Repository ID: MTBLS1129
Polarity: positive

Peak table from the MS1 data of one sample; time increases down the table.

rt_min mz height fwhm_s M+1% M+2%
3.04 608.383 1.3e4 2 27 -
3.04 731.398 7.8e3 2 - -
3.04 726.448 7.1e3 2 - -
3.04 373.435 6.7e3 2 49 -
3.04 547.943 5.6e3 2 137 -
3.04 407.915 4.9e3 1 75 -
3.04 579.580 4.1e3 2 - -
3.04 274.137 2.2e4 2 25 -
3.04 497.580 2.1e4 2 85 -
3.04 547.265 3.8e3 3 - -
3.04 255.010 3.6e3 10 - -
3.05 665.349 1.5e4 2 34 10
3.05 352.151 8.0e3 2 37 -
3.05 400.195 7.4e3 3 - -
3.05 236.999 6.7e3 7 - -
3.05 419.955 4.1e3 2 - -
3.05 420.203 3.8e3 2 - -
3.05 457.258 1.0e4 2 32 -
3.05 643.318 5.3e3 3 85 -
3.06 520.267 2.4e4 2 83 -
3.06 457.009 9.3e3 2 68 -
3.06 779.895 6.0e3 2 85 -
3.06 344.255 5.8e3 4 - -
3.06 532.916 5.1e3 2 76 -
3.06 540.043 1.5e4 2 - -
3.06 539.789 1.2e4 3 71 -
3.06 540.548 4.4e3 2 - -
3.06 633.577 3.6e3 2 - -
3.07 690.345 5.6e3 3 43 -
3.07 719.384 5.4e3 2 75 -
3.07 218.974 5.3e3 19 - -
3.07 364.649 4.7e3 2 - -
3.08 496.591 8.3e3 2 - -
3.08 588.871 5.5e3 2 - -
3.08 721.348 4.1e3 2 79 -
3.08 828.922 3.6e3 2 59 -
3.08 556.992 1.5e4 3 92 -
3.08 481.572 1.2e4 2 - -
3.08 627.648 1.0e4 3 99 -
3.08 491.945 7.4e3 2 - -
3.08 443.769 6.6e3 2 62 -
3.08 536.585 6.1e3 2 - -
3.08 290.945 5.8e3 73 - -
3.08 818.439 5.6e3 2 - -
3.08 481.899 4.7e3 2 - -
3.08 427.732 3.8e3 2 - -
3.08 256.954 3.7e3 14 - -
3.08 558.947 3.6e3 2 - -
3.09 770.470 8.8e3 2 32 -
3.09 775.427 7.2e3 2 - -
3.09 582.291 4.4e3 2 - -
3.09 324.157 4.1e3 2 - -
3.09 427.482 4.0e3 2 56 -
3.09 466.763 2.3e4 2 50 -
3.09 564.302 1.2e4 2 - -
3.09 354.199 9.3e3 2 - -
3.09 558.330 8.5e3 1 50 -
3.09 652.408 8.2e3 2 24 -
3.09 657.356 4.8e3 1 - -
3.09 569.970 3.5e3 3 56 -
3.10 634.857 1.9e4 2 72 -
3.10 436.223 6.7e3 2 77 -
3.10 539.626 6.0e3 2 - -
3.10 257.975 5.6e3 65 - -
3.10 443.009 1.3e4 2 - -
3.10 527.802 6.1e3 3 - -
3.10 590.006 5.4e3 2 - -
3.10 729.372 5.4e3 2 107 -
3.11 486.587 2.2e4 2 75 -
3.11 442.759 1.4e4 3 55 -
3.11 726.839 9.7e3 2 - -
3.11 536.578 6.3e3 2 69 -
3.11 374.678 4.9e3 2 - -
3.11 557.534 4.8e3 3 - -
3.11 176.557 4.0e3 3 - -
3.11 499.231 3.8e3 2 73 -
3.11 498.228 3.7e3 1 51 -
3.11 243.206 1.8e4 2 - -
3.11 651.323 1.2e4 2 100 -
3.11 548.550 1.1e4 2 - -
3.11 730.062 1.0e4 2 128 -
3.11 497.214 5.4e3 2 69 -
3.11 663.975 3.7e3 2 82 -
3.12 506.267 7.0e3 2 64 -
3.12 327.161 2.2e4 2 30 -
3.12 680.360 2.0e4 2 38 12
3.12 470.983 1.7e4 1 - -
3.12 940.509 1.5e4 2 50 16
3.12 481.749 8.8e3 2 70 -
3.12 506.518 7.9e3 2 - -
3.12 556.652 5.0e3 2 - -
3.12 823.452 4.5e3 1 41 -
3.12 793.440 4.2e3 2 53 -
3.12 500.722 4.2e3 2 - -
3.12 471.486 4.1e3 1 - -
3.12 461.752 3.8e3 2 63 -
3.13 675.964 7.0e3 2 73 -
3.13 637.872 6.1e3 2 57 -
3.13 814.494 6.5e3 2 39 -
3.13 819.452 6.4e3 2 35 -
